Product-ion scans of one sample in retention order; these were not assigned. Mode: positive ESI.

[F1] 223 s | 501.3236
499.2449	9
499.2144	10
498.2417	7
498.1998	7
258.1294	7
257.1285	55
245.1622	17
244.0741	6
211.1178	7
191.0889	6
187.0840	13
186.0823	100
185.0986	10
159.0860	6
158.0837	100
157.0992	33
120.0391	6
86.0480	30

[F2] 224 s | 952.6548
952.6527	96
950.4905	18
950.4528	18
822.5601	26
821.5585	54
709.4711	50
708.4685	100
638.4315	21
637.4311	48
619.4189	39
581.3686	14
539.3604	16
538.3586	57
520.3463	18
438.3071	14
437.3035	57
338.2296	31
100.0674	37

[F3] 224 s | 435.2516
435.2528	4
433.1964	3
433.1672	3
432.2985	2
336.1863	3
335.1801	20
292.1837	7
289.1697	3
229.1305	7
222.0845	6
208.0893	13
207.0856	100
180.0914	2
179.0871	12
176.0395	2
152.0900	3
151.0874	36
116.0287	7

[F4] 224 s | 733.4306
733.4321	100
731.3781	8
731.3239	7
731.2755	8
730.4212	4
730.3292	8
620.3434	6
434.2529	4
263.1167	6
261.1379	13
260.1165	4
235.1191	16
233.1400	25
229.1288	8
214.0805	4
211.1169	4
148.0404	8
136.0383	5

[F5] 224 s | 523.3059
523.3062	100
521.2900	19
521.2262	27
520.2366	24
520.1923	24
411.2226	14
410.2170	65
298.1244	13
297.1219	44
249.1390	12
235.1207	16
221.1032	14
218.0597	11
195.0581	34
151.0397	12
120.0407	21
86.0464	16
80.9851	15

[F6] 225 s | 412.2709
412.2694	4
410.1744	10
394.1477	4
392.1397	5
211.1191	4
207.0835	4
195.0553	4
183.1178	5
183.0907	9
182.0868	72
155.0915	11
154.0876	100
152.0720	3
151.0418	4
140.1060	4
137.0220	3
120.0388	3
70.0123	23

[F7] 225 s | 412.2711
412.2708	3
410.2663	4
410.1546	10
275.1212	3
254.0927	3
204.0752	3
202.0603	5
183.1185	8
183.0899	10
182.0870	71
164.0754	5
155.0903	11
154.0880	100
150.0571	4
138.0550	4
95.0018	5
80.9844	3
70.0121	24

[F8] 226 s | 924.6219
924.6236	100
922.4392	19
921.4789	15
793.5231	21
681.4408	18
680.4352	49
609.3989	27
591.3845	20
581.3719	14
510.3247	38
492.3167	23
439.3191	19
409.2731	27
393.2352	17
377.1719	27
326.2297	25
310.1950	35
211.1170	19

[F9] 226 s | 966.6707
966.6680	31
964.5018	14
964.4009	9
963.5005	9
963.4639	9
963.4111	7
836.5706	12
835.5712	22
723.4892	10
722.4821	30
652.4419	9
651.4470	16
634.4382	6
633.4291	7
552.3741	12
451.3237	10
115.0881	11
114.0853	100

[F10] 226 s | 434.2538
434.2548	60
432.1760	18
336.1838	16
335.1805	100
292.1819	10
235.1561	11
222.0852	22
208.0893	7
207.0859	52
204.0717	10
195.0585	11
193.0678	16
179.0879	19
165.0686	35
151.0868	16
151.0413	7
86.0476	8
80.9833	9

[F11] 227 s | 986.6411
986.6399	100
984.5274	1
984.4631	1
984.3794	1
983.4698	2
664.4159	1
663.4122	1
592.3731	1
574.3827	1
494.2984	1
493.2978	2
475.2839	1
442.2829	1
392.2453	3
364.2479	1
293.1691	2
180.0699	2
120.0400	1

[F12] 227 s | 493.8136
492.2003	100
491.2094	71
474.1887	22
372.2163	27
293.1699	40
263.1904	22
251.1138	66
250.0931	34
245.1635	65
195.0578	23
180.0695	48
157.0995	32
152.0723	27
138.0184	39
132.0639	65
128.1040	71
120.0387	25
86.0489	94

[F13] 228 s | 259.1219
259.1238	95
257.1071	31
257.0695	24
244.0965	80
243.0907	62
229.0715	80
215.0920	23
214.0578	23
212.0808	28
201.0762	42
170.0629	28
163.0894	100
149.0716	95
148.0643	24
135.0526	58
122.0432	26
121.0340	26
80.9833	23

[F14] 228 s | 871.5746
871.5710	13
553.4136	19
552.4112	59
524.4136	12
453.3385	13
440.3241	26
439.3203	100
433.2372	16
411.3241	12
390.1574	7
340.2454	18
327.2321	15
326.2285	86
321.1478	10
320.1447	53
281.2047	7
227.1511	15
213.1338	33

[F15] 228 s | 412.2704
412.2744	12
410.2595	15
410.1898	27
410.1486	21
392.1330	11
254.0958	9
228.0751	10
195.0597	15
190.0584	10
182.0871	83
155.0911	10
154.0878	100
152.0724	9
151.0406	13
95.0022	12
86.0486	11
80.9836	22
70.0130	26

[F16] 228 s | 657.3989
655.3718	44
655.3077	45
655.2457	39
654.3839	22
654.2645	53
296.1458	38
286.1733	34
283.1456	60
281.1292	55
245.1086	32
228.1453	100
211.1163	44
183.1182	54
163.0049	25
136.0390	25
120.0394	23
86.0484	32
70.0132	31

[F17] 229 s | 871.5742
871.5706	12
553.4134	13
552.4105	50
524.4146	12
453.3389	12
440.3234	23
439.3209	100
433.2385	17
411.3223	18
340.2446	21
327.2324	17
326.2290	88
321.1479	10
320.1445	54
227.1504	20
213.1332	33
185.1348	7
86.0482	6

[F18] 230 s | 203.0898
203.0903	73
186.0591	23
174.0589	15
162.0565	13
161.0721	38
161.0503	18
160.0651	58
160.0418	18
159.0584	78
146.0464	43
145.0394	51
133.0391	18
131.0324	14
130.0276	15
122.0432	22
121.0349	100
118.0229	17
80.0002	16

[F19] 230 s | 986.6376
986.6408	100
984.5308	5
984.4688	7
984.3667	3
983.5659	3
983.5012	5
983.4437	3
555.3710	2
473.2621	2
392.2466	2
245.0969	2
211.1148	2
180.0710	2
163.0054	2
140.1053	4
138.0891	2
128.1041	2
86.0489	3

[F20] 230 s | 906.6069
906.6121	89
904.4426	23
662.4137	48
661.3937	91
591.3855	69
590.3533	45
572.3437	53
493.3121	26
492.3129	100
491.2834	45
473.2680	30
409.2723	28
393.2386	65
390.2267	51
310.1953	77
291.1522	40
211.1172	26
150.0561	38

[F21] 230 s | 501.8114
500.2310	34
500.1868	26
499.2390	22
487.2846	15
475.2806	10
459.2886	15
293.1674	22
246.1647	15
245.1625	40
244.0739	16
185.0987	16
180.0700	30
157.0988	20
152.0719	20
132.0639	41
120.0395	18
86.0480	100
72.0288	17

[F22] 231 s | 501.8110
500.2078	37
499.2441	26
499.2070	24
489.3001	18
459.2903	13
390.2251	19
362.2348	14
277.1343	19
245.1634	33
211.1189	15
183.1189	13
180.0715	23
157.0990	29
152.0710	18
132.0631	49
120.0395	14
86.0479	100
80.9835	16

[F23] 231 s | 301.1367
301.1384	32
284.1086	5
257.1432	19
229.1454	18
210.0739	6
192.0704	8
154.0691	11
153.0676	100
152.0565	5
146.0603	11
138.0406	12
137.0319	9
125.0652	5
111.0479	13
105.0258	15
103.0090	7
91.0067	9
80.9840	5

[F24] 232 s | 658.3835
656.3536	12
656.2762	18
655.3474	11
655.3101	9
655.2523	9
283.1466	42
281.1289	12
245.1035	9
230.1328	13
229.1296	100
228.1492	13
217.1078	22
211.1190	8
195.0587	11
186.0828	9
183.1186	15
86.0484	16
70.0130	11

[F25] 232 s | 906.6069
906.6098	100
904.5015	10
903.4319	11
776.5244	12
775.5112	12
662.4270	19
661.3940	20
591.3875	23
590.3535	11
572.3417	12
493.3175	11
492.3133	25
491.2813	15
393.2395	26
390.2271	14
310.1962	16
292.1823	27
291.1533	12

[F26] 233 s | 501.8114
500.2867	25
500.2126	49
500.1708	48
499.2003	54
392.2042	46
277.1342	18
245.1626	27
239.1167	47
195.0582	22
185.0966	22
180.0712	20
168.0698	30
157.0994	39
140.0696	24
132.0641	48
120.0392	23
86.0482	100
80.9839	23

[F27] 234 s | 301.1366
301.1358	100
299.1176	16
299.0743	13
284.1057	16
257.1417	13
256.1195	15
255.1260	21
254.0957	18
229.1441	15
217.0706	14
214.0592	19
210.0694	16
195.0485	24
160.0416	14
153.0678	46
105.0247	18
91.0076	26
80.9838	17

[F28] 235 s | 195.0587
195.0591	30
139.0315	7
138.0285	100
125.0297	1
123.0022	11
111.0328	1
111.0123	1
110.0281	21
110.0059	1
108.9967	3
83.0113	5
68.9922	1

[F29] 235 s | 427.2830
425.2061	14
425.1707	13
424.1686	8
328.1306	23
297.1612	14
200.0424	12
195.0598	9
190.0569	11
168.0698	9
164.0721	11
157.0714	13
156.0670	41
131.0107	9
124.0358	9
120.0388	9
116.0278	10
86.0483	100
80.9832	9

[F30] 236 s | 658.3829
656.3268	15
656.2635	13
655.3671	13
655.2704	14
473.2664	10
283.1464	30
281.1301	21
245.1044	15
230.1334	13
229.1310	100
228.1447	22
217.1076	20
211.1181	15
183.1191	22
136.0368	11
120.0397	18
86.0482	12
70.0125	16

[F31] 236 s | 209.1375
209.1375	25
197.0550	6
182.0564	6
167.0842	9
165.0688	5
153.0668	43
151.0530	19
139.0489	100
138.0404	12
137.0692	6
137.0342	13
136.0398	6
124.0227	26
111.0124	78
110.0051	12
96.0337	5
95.0156	6
83.0117	7

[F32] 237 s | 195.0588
195.0593	30
139.0321	6
138.0286	100
136.0370	1
125.0306	2
124.0049	1
123.0022	14
111.0310	2
111.0115	2
110.0282	23
108.9957	4
83.0113	4

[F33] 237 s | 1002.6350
1002.6355	100
1000.4769	2
1000.4250	1
999.4795	1
873.5546	3
761.4684	2
760.4684	7
689.4306	3
672.4185	1
671.4107	3
591.3610	2
590.3541	4
573.3445	1
572.3443	3
489.2999	5
390.2274	2
293.1695	2
263.1550	1

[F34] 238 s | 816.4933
685.3950	11
573.3093	23
572.3070	70
502.2695	22
501.2661	79
474.2735	8
473.2704	29
348.1788	8
339.1970	8
338.1931	48
310.1951	7
245.1629	10
235.0837	10
185.0984	9
157.0992	6
137.0408	9
136.0377	100
86.0480	14

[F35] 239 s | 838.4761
838.4756	100
836.5052	1
836.4538	1
836.3979	1
836.3448	1
835.5273	2
835.4171	3
835.3375	1
834.5297	1
726.3923	3
725.3869	11
679.3873	1
612.2976	1
520.3427	1
501.2645	1
421.2698	1
136.0372	2
86.0477	2

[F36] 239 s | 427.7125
427.7126	54
426.1813	79
425.2406	29
425.1662	55
411.1830	28
371.6702	28
371.1672	69
348.6623	19
348.1618	33
298.0952	19
297.1633	23
287.1227	19
218.0642	24
195.0603	24
182.0881	19
120.0385	33
86.0471	100
80.9849	31

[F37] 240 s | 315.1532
315.1545	27
313.1380	6
298.1251	4
270.0970	6
269.1452	4
213.0809	4
203.0413	4
178.0558	8
176.0392	5
168.0887	8
167.0849	100
164.0363	6
145.0291	7
137.0218	5
125.0306	6
107.0061	9
105.0258	9
103.0094	12

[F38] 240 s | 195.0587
195.0589	32
139.0307	6
138.0285	100
125.0302	1
123.0018	10
111.0120	1
110.0281	22
108.9965	3
83.0114	4
68.9919	1

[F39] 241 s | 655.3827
526.2722	3
525.2686	6
429.2145	6
428.2096	25
400.2157	4
282.1333	16
281.1305	100
253.1322	4
245.1056	3
229.1479	13
228.1464	85
212.1216	4
211.1183	28
184.1220	7
183.1188	62
131.0793	3
86.0485	3
70.0127	18

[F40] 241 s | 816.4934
685.3971	13
573.3090	27
572.3073	87
502.2705	28
501.2664	87
474.2731	10
473.2701	35
348.1792	13
339.1974	10
338.1931	50
310.1954	7
245.1637	14
235.0837	13
185.0975	8
157.0986	10
137.0411	10
136.0376	100
86.0482	16

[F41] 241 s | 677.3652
677.3660	100
675.4094	1
675.3567	2
675.3210	2
675.2831	2
674.3391	3
674.2603	1
632.3402	1
495.2710	4
494.2715	14
422.2003	2
250.1301	1
228.1480	1
211.1189	2
207.0862	2
183.1203	2
120.0426	1
86.0481	3

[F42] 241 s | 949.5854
949.5872	100
947.5680	3
946.5545	1
946.5110	1
946.4686	1
802.5132	2
631.4234	3
630.4243	7
602.4300	2
522.2966	1
521.2923	4
517.3358	2
422.2914	1
320.1471	2
309.2024	2
291.1530	3
263.1550	6
86.0479	1

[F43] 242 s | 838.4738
838.4759	100
836.4550	6
836.4119	7
836.3055	5
835.5741	3
835.5207	4
835.4394	10
726.3924	4
725.3907	11
522.2961	8
521.2922	20
410.2018	3
368.2034	3
228.1488	3
211.1171	3
136.0381	4
120.0403	4
86.0487	8

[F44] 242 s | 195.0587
195.0590	30
147.0318	2
139.0318	6
138.0286	100
125.0306	1
123.0023	13
110.0282	22
108.9964	3
83.0116	5
68.9917	1

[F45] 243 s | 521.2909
521.2911	98
410.2111	3
409.2043	18
408.2010	100
407.2191	2
390.1887	2
363.1956	3
362.1953	9
338.1916	3
296.1129	7
295.1084	42
277.0951	3
225.0981	3
208.0702	3
207.0866	5
195.0580	3
179.0857	3
86.0476	4

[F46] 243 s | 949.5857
949.5866	100
947.5496	4
947.4730	2
946.5432	2
946.4295	3
708.4363	3
631.4316	3
630.4245	8
619.3820	2
522.2921	6
521.2919	19
520.3145	3
338.1927	3
320.1463	4
291.1501	3
263.1538	7
114.0850	3
86.0485	3

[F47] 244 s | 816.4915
814.4150	10
813.4390	9
685.3985	11
573.3128	24
572.3069	54
502.2690	26
501.2675	75
473.2693	29
450.2513	12
348.1773	9
338.1936	46
310.1990	9
245.1645	12
235.0849	9
185.0975	12
159.0576	8
136.0379	100
86.0482	14

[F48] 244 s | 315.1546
315.1539	14
272.1649	2
271.1610	9
269.1423	2
243.1623	2
168.0873	9
167.0854	100
166.0777	3
152.0589	4
151.0517	5
139.0435	3
138.0407	23
137.0325	5
125.0681	4
107.0053	2
105.0257	5
103.0098	4
83.0112	2

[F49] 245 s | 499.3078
497.2343	42
496.2394	13
496.1861	16
482.1949	13
383.1855	14
347.1507	11
256.1132	14
255.1094	28
245.1648	45
195.0574	17
185.0997	12
180.0675	15
175.0525	11
157.0995	28
156.0664	24
154.0861	11
132.0641	18
86.0481	100

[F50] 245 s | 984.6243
984.6245	100
982.5974	3
982.5184	3
981.4812	3
742.4559	4
672.4110	3
671.4128	10
619.3816	3
573.3459	5
572.3428	15
570.3295	5
489.3033	7
487.2879	3
393.2386	3
390.2289	5
293.1656	3
211.1161	3
180.0707	3

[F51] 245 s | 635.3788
633.3072	41
633.2507	40
632.3231	44
632.2402	33
512.3011	36
466.2968	17
399.2150	48
379.7145	26
353.2081	29
344.1968	20
310.1583	24
286.1194	19
283.1653	21
282.1607	100
229.1310	21
141.0650	24
120.0404	29
86.0479	92

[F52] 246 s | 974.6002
974.6000	100
972.5226	1
861.5162	2
710.4366	1
709.4344	3
708.4355	1
638.3931	1
621.3866	1
620.3857	3
619.3809	1
539.3212	1
538.3186	1
521.3101	2
520.3148	1
438.2697	1
437.2670	2
339.1974	2
338.1919	2

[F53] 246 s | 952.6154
950.5894	62
949.5861	100
709.4372	6
708.4332	18
637.3915	7
632.4380	6
630.4239	7
620.3854	8
619.3819	23
538.3191	12
521.3101	5
520.3092	17
519.3502	12
437.2675	17
406.2609	8
338.1934	18
263.1543	4
225.0983	8

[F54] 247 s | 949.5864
949.5865	100
708.4332	10
637.3960	4
632.4388	4
631.4262	3
630.4236	7
619.3806	13
538.3209	7
521.3098	3
520.3096	9
519.3505	9
437.2679	11
406.2606	6
338.1931	10
320.1453	3
293.1679	3
263.1559	5
225.0982	4

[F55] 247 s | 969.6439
822.5229	12
821.5166	31
709.4349	36
708.4333	100
637.3914	48
620.3848	33
619.3807	99
581.3602	12
539.3229	14
538.3203	51
521.3077	20
520.3084	57
438.2739	13
437.2687	68
338.1921	46
310.1982	12
225.0991	20
86.0488	11

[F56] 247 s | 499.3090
497.2353	27
497.1732	24
496.2412	22
496.1758	21
349.1564	15
255.1129	43
245.1639	31
195.0596	30
180.0699	15
175.0443	14
157.0980	15
154.0904	18
152.0718	16
132.0630	18
120.0423	17
86.0480	100
80.9832	18
70.0111	13

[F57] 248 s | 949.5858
949.5858	100
947.5290	3
708.4324	6
632.4344	4
631.4255	3
630.4236	8
619.3810	6
602.4258	3
538.3223	3
520.3099	5
519.3503	6
437.2672	6
406.2578	5
338.1927	5
320.1437	4
293.1660	3
263.1559	6
225.0981	3

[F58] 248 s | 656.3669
656.3598	1
654.3439	1
654.2958	1
429.2112	1
428.2090	5
376.2102	1
282.1335	8
281.1304	48
253.1334	2
231.1329	2
230.1337	13
229.1302	100
228.1448	1
217.1082	2
183.1189	4
156.0671	2
86.0477	1
70.0126	12

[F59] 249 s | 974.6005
974.5994	100
972.5594	6
972.4508	3
971.5109	2
861.5099	4
734.4446	4
679.3542	3
678.3477	6
663.4077	3
645.4034	4
620.3822	5
564.3328	3
527.2830	4
463.2880	3
438.2741	3
251.1156	4
229.1307	4
86.0481	3

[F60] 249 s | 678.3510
678.3490	100
676.3246	2
675.3615	2
567.2674	2
566.2648	9
565.2609	30
496.2538	3
495.2530	7
468.2055	2
422.1966	4
382.1649	4
229.1294	3
207.0858	2
195.0561	1
188.0411	1
183.1178	1
120.0397	2
86.0480	3

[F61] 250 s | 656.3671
654.3151	2
654.2766	2
653.3670	2
429.2123	2
428.2105	5
282.1334	9
281.1308	50
253.1328	2
245.1075	2
231.1339	2
230.1339	11
229.1300	100
217.1079	2
184.0772	4
183.1195	5
156.0676	2
86.0477	2
70.0127	16

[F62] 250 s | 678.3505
678.3494	100
676.3835	3
676.3075	4
675.3736	4
675.3233	4
566.2651	9
565.2616	36
564.2726	3
495.2538	9
468.2019	3
422.1944	5
382.1664	4
229.1299	10
211.1145	3
207.0855	7
188.0399	4
120.0398	4
86.0477	7

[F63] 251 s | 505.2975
395.2185	6
377.2077	5
350.2104	10
349.2106	100
299.1779	5
275.1202	7
264.1149	17
247.1217	4
237.1182	6
236.1159	51
219.1238	9
208.1162	10
195.0604	9
180.1193	9
178.0556	26
150.0562	32
132.0419	6
86.0473	7

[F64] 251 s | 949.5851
949.5864	100
947.5381	8
946.5278	5
709.4354	7
708.4303	16
637.3895	8
632.4388	6
630.4252	8
620.3891	5
619.3825	16
538.3191	11
520.3120	16
519.3517	16
437.2682	12
406.2628	8
338.1935	17
293.1694	5
225.0993	8

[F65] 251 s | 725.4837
723.3956	19
723.3195	17
722.3684	24
465.2648	13
440.3052	58
412.2371	15
394.2197	19
384.2362	20
366.2288	11
328.2108	15
327.2126	100
281.1277	15
214.1142	12
211.1178	17
183.1174	14
173.0598	23
120.0404	14
86.0480	38

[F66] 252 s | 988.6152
988.6165	100
986.6324	4
985.6219	7
985.5404	2
984.6233	4
875.5280	2
724.4521	1
723.4482	1
671.4103	1
634.4017	2
633.3980	1
582.3620	1
572.3461	2
535.3229	1
452.2915	1
393.2372	2
310.1988	2
86.0486	2

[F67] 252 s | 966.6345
964.6091	34
963.6028	49
723.4530	37
722.4475	94
651.4069	36
634.3998	40
633.3966	100
581.3648	59
552.3381	38
535.3272	23
534.3259	61
451.2848	83
411.2508	39
393.2388	73
352.2103	55
310.1961	46
239.1147	23
211.1171	28

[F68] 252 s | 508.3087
508.3084	37
506.2196	6
395.2180	10
350.2131	21
349.2098	100
321.2122	6
299.1788	6
264.1133	16
237.1228	7
236.1158	70
208.1174	14
195.0587	22
180.1189	8
178.0538	15
158.0824	7
150.0554	26
120.0396	7
86.0475	8

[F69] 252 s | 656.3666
654.3499	2
654.2976	3
653.3262	3
428.2092	3
282.1338	8
281.1305	44
253.1313	2
249.1725	2
230.1339	13
229.1301	100
217.1066	3
199.1541	2
184.0729	3
183.1196	5
156.0687	3
136.0362	3
120.0388	3
70.0125	13

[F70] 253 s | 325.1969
323.1197	3
298.2022	9
297.1992	47
295.1844	13
252.1932	4
251.1904	25
249.1712	2
202.0588	2
184.1023	3
181.1036	2
166.1258	3
166.0884	5
139.0932	12
138.0900	100
136.0740	12
96.0357	3
82.0156	12
80.9847	3

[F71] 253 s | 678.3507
678.3503	100
676.3433	4
676.2943	3
675.3566	4
566.2613	8
565.2592	26
495.2552	7
422.1932	4
382.1615	3
307.1488	6
304.1485	3
279.1537	3
230.1334	4
229.1296	23
210.0854	4
182.0865	4
120.0406	7
86.0474	6

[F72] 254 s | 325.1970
325.1957	3
323.1589	4
298.2026	10
297.1989	49
296.1158	2
295.1819	6
252.1930	4
251.1889	19
238.0606	2
175.0438	3
166.0888	4
139.0936	12
138.0900	100
136.0735	4
96.0334	5
91.0062	3
82.0153	15
80.9841	3

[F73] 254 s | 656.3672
656.3663	5
654.3444	6
654.3087	5
654.2713	4
654.2297	3
653.3034	6
653.2460	3
428.2109	6
282.1331	6
281.1311	44
230.1328	14
229.1304	100
190.0565	3
183.1190	4
156.0670	5
120.0403	4
86.0485	7
70.0128	15

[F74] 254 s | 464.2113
464.2109	33
462.2858	3
462.1929	3
439.2150	4
351.2129	6
283.1263	3
256.1311	3
255.1268	17
246.1268	6
221.1027	22
193.1044	27
190.0576	3
188.0596	15
187.0570	100
182.0506	5
165.0209	8
136.0375	12
91.0065	3

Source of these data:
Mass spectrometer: impact HD
Preparation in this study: Extraction with 50% methanol-water; UPLC with Kinetex 1.7 um C18 column (50x2.1 mm); Bruker Maxis Impact Q-TOF, ESI positive mode, MS/MS.
Run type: medium control
Material: ground coffee culture extract
Extract: 50% methanol in water
Time: day 0
Dataset: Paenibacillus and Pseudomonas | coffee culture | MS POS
